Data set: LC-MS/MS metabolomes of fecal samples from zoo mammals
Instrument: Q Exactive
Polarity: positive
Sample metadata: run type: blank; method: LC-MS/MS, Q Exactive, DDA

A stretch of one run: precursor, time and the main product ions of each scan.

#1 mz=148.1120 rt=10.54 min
64.9274,18
105.9536,6
123.9644,100
124.9685,6
148.1120,41

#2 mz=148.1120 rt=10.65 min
64.9274,18
105.9536,6
123.9643,100
124.9681,6
148.1119,40

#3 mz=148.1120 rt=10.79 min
64.9274,18
105.9538,6
123.9643,100
124.9680,7
148.1120,42

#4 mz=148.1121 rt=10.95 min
64.9274,19
105.9538,8
123.9644,100
124.9682,7
148.1120,39

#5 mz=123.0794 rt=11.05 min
79.0542,54
82.0651,100
83.0603,59

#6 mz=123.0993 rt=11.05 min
79.0542,4
82.0651,10
83.0604,8
107.0729,4
123.0997,100

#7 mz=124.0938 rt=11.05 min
82.0651,33
83.0603,100
107.0605,19

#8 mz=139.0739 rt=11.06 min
57.9351,7
57.9733,3
101.9648,3
113.9642,4
116.9719,100

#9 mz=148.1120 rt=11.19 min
64.9275,21
105.9536,5
123.9644,100
124.9679,9
148.1119,50

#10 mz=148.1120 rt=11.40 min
64.9274,17
105.9537,8
123.9643,100
124.9683,8
148.1120,42

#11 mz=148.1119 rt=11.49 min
64.9275,15
105.9537,6
123.9644,100
124.9682,6
148.1121,39

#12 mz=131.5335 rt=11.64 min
58.9716,7
74.0962,9
88.0043,100
89.0022,13
97.0094,99
98.0072,13
106.0149,7
111.0201,52
113.9640,10
115.9641,29
